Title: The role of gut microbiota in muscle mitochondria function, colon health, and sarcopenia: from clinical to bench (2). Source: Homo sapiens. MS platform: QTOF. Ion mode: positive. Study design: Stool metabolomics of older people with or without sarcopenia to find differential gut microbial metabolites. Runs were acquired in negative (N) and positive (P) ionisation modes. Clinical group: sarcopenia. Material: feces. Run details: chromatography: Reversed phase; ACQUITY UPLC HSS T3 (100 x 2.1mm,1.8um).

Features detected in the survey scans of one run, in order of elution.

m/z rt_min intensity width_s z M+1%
224.090 2.15 5.2e2 5 - -
211.144 2.15 4.5e2 5 - -
169.086 2.15 4.0e2 7 - -
363.191 2.15 3.5e2 2 - -
354.151 2.15 3.4e2 3 - -
85.029 2.15 2.5e2 2 - -
262.981 2.15 2.5e2 5 - -
260.128 2.16 6.4e2 8 - -
385.197 2.16 6.3e2 5 - -
104.993 2.16 5.3e2 65 - -
342.149 2.16 4.4e2 5 - -
261.130 2.16 3.5e2 6 - -
375.187 2.16 3.3e2 4 - -
181.072 2.17 5.9e2 3 - -
164.093 2.17 5.9e2 2 - -
185.103 2.17 5.5e2 4 - -
301.140 2.17 4.5e2 9 - -
213.098 2.17 1.1e3 3 - -
236.092 2.17 1.1e3 4 - -
245.186 2.17 5.4e2 3 - -
387.271 2.17 4.8e2 2 - -
282.134 2.17 3.9e2 3 - -
240.086 2.17 3.8e2 6 - -
206.118 2.17 3.5e2 9 - -
199.144 2.17 2.8e2 4 - -
72.081 2.18 9.8e2 4 - -
224.128 2.18 9.8e2 5 - -
260.052 2.18 6.4e2 3 - -
144.102 2.18 5.8e2 2 - -
204.178 2.18 5.5e2 2 - -
223.108 2.18 4.7e2 7 - -
256.128 2.18 4.4e2 7 - -
214.108 2.18 3.9e2 18 - -
126.999 2.18 3.9e2 6 - -
165.054 2.18 3.8e2 3 - -
325.176 2.18 3.4e2 8 - -
280.125 2.18 3.2e2 6 - -
206.044 2.19 1.2e3 7 - -
253.154 2.19 1.2e3 7 - -
238.071 2.19 8.6e2 4 - -
327.191 2.19 7.9e2 5 - -
246.091 2.19 7.3e2 7 - -
242.149 2.19 6.8e2 5 - -
274.108 2.19 5.8e2 4 - -
268.118 2.19 5.2e2 28 - -
141.091 2.19 5.0e2 3 - -
309.144 2.19 4.5e2 19 - -
331.196 2.19 4.3e2 6 - -
324.144 2.19 4.0e2 2 - -
127.075 2.19 3.7e2 9 - -
359.192 2.20 9.5e2 4 - -
290.139 2.20 5.2e2 13 - -
294.136 2.20 5.0e2 2 - -
312.145 2.20 4.9e2 11 - -
190.143 2.20 4.4e2 2 - -
199.095 2.20 4.1e2 7 - -
111.044 2.20 4.0e2 5 - -
212.126 2.20 3.7e2 2 - -
211.096 2.20 3.5e2 4 - -
84.045 2.20 3.3e2 6 - -
421.217 2.21 8.9e2 3 - -
304.121 2.21 7.1e2 3 - -
421.168 2.21 6.0e2 3 - -
155.070 2.21 4.8e2 3 - -
184.079 2.21 4.1e2 3 - -
97.065 2.21 3.3e2 2 - -
129.103 2.21 3.3e2 2 - -
354.157 2.21 3.2e2 4 - -
264.134 2.21 2.9e2 3 - -
137.060 2.22 5.0e2 3 - -
297.091 2.22 4.9e2 4 - -
194.038 2.22 4.8e2 4 - -
95.049 2.22 4.1e2 18 - -
230.151 2.22 4.0e2 3 - -
197.080 2.22 3.8e2 4 - -
257.149 2.22 3.7e2 3 - -
282.129 2.22 3.6e2 2 - -
289.121 2.22 3.5e2 4 - -
114.092 2.22 3.4e2 10 - -
209.078 2.22 2.6e2 3 - -
113.060 2.22 2.4e2 4 - -
295.129 2.22 2.4e2 3 - -
216.123 2.22 9.1e2 3 - -
539.229 2.22 4.5e2 5 - -
198.115 2.22 4.2e2 2 - -
213.073 2.22 4.1e2 2 - -
302.207 2.22 3.9e2 3 - -
270.192 2.22 3.8e2 2 - -
301.141 2.22 3.5e2 2 - -
182.080 2.23 5.5e2 7 - -
302.138 2.24 1.4e3 3 - -
299.170 2.24 8.7e2 8 - -
222.086 2.24 8.4e2 2 - -
244.118 2.24 7.7e2 2 - -
284.095 2.24 7.1e2 3 - -
237.123 2.24 5.7e2 4 - -
323.160 2.24 5.4e2 6 - -
288.191 2.24 4.8e2 2 - -
266.101 2.24 4.6e2 5 - -
171.040 2.24 4.5e2 2 - -
288.124 2.24 4.0e2 11 - -
112.076 2.24 3.4e2 2 - -
262.108 2.24 3.4e2 4 - -
181.085 2.24 3.1e2 4 - -
258.112 2.25 1.4e3 3 - -
280.155 2.25 1.1e3 4 - -
353.180 2.25 7.1e2 6 - -
389.202 2.25 7.0e2 14 - -
280.118 2.25 7.0e2 4 - -
126.091 2.25 6.2e2 2 - -
357.211 2.25 5.9e2 9 - -
53.020 2.25 5.9e2 79 - -
122.964 2.25 5.5e2 58 - -
185.129 2.26 1.2e3 3 - -
230.138 2.26 9.3e2 2 - -
184.133 2.26 9.0e2 4 - -
282.121 2.26 8.8e2 2 - -
306.136 2.26 2.6e2 4 - -
208.060 2.27 1.3e3 4 - -
316.121 2.27 1.3e3 5 1 21
246.007 2.27 5.3e2 2 - -
230.042 2.27 7.8e2 3 - -
72.045 2.27 3.2e2 2 - -
225.100 2.28 1.8e3 3 - -
69.070 2.28 3.4e2 2 - -
285.112 2.29 4.9e2 3 - -
235.144 2.29 4.6e2 6 - -
169.134 2.29 3.4e2 2 - -
248.139 2.30 3.6e2 3 - -
277.120 2.30 3.5e2 5 - -
171.982 2.30 2.4e2 5 - -
314.207 2.31 1.1e3 4 - -
253.128 2.31 7.7e2 3 - -
216.102 2.32 1.4e3 5 - -
270.152 2.32 6.4e2 3 - -
287.171 2.32 6.2e2 3 - -
345.202 2.32 5.5e2 6 - -
118.086 2.32 3.0e2 3 - -
256.119 2.32 2.6e2 2 - -
222.149 2.32 1.5e3 5 - -
229.154 2.32 1.4e3 18 - -
336.155 2.32 1.2e3 4 - -
359.192 2.32 8.5e2 4 - -
341.181 2.32 8.3e2 5 - -
192.067 2.32 8.1e2 3 - -
156.102 2.32 6.9e2 2 - -
202.106 2.32 6.4e2 3 - -
239.139 2.32 6.1e2 3 - -
224.090 2.32 6.1e2 4 - -
282.134 2.32 5.3e2 5 - -
244.115 2.32 5.2e2 3 - -
180.102 2.32 4.2e2 5 - -
105.070 2.32 4.2e2 4 - -
309.999 2.32 3.9e2 2 - -
306.138 2.32 3.6e2 5 - -
98.962 2.32 3.6e2 5 - -
122.095 2.32 3.4e2 4 - -
292.119 2.32 2.7e2 5 - -
256.190 2.33 5.6e2 3 - -
304.154 2.33 3.8e2 8 - -
246.112 2.33 3.7e2 11 - -
181.085 2.33 3.2e2 8 - -
139.075 2.33 2.9e2 4 - -
61.526 2.33 2.8e2 4 - -
321.155 2.34 1.2e3 4 - -
266.125 2.34 9.8e2 2 - -
203.139 2.34 6.5e2 3 - -
174.059 2.34 6.2e2 3 - -
421.167 2.34 5.5e2 3 - -
378.118 2.34 4.5e2 2 - -
255.170 2.34 4.4e2 9 - -
278.148 2.34 4.2e2 4 - -
334.131 2.34 3.5e2 4 - -
323.161 2.34 3.0e2 6 - -
100.973 2.34 2.2e2 4 - -
150.084 2.35 6.5e2 3 - -
317.149 2.35 5.2e2 4 - -
172.988 2.35 4.7e2 3 - -
252.159 2.35 4.6e2 3 - -
219.112 2.35 3.7e2 6 - -
191.089 2.36 1.2e3 3 - -
407.152 2.36 7.3e2 3 - -
251.175 2.36 6.9e2 4 - -
303.136 2.36 5.8e2 6 - -
218.139 2.36 4.6e2 2 - -
335.160 2.36 3.3e2 8 - -
101.060 2.36 3.0e2 7 - -
457.131 2.36 2.9e2 6 - -
302.138 2.37 1.0e3 4 - -
301.176 2.37 7.1e2 7 - -
252.181 2.37 6.7e2 3 - -
379.186 2.37 4.9e2 6 - -
270.148 2.37 4.8e2 3 - -
264.132 2.37 4.8e2 3 - -
338.171 2.37 4.3e2 5 - -
151.091 2.37 3.6e2 2 - -
200.091 2.37 3.5e2 5 - -
163.117 2.37 3.5e2 2 - -
193.084 2.37 3.5e2 10 - -
315.191 2.37 1.7e3 3 1 18
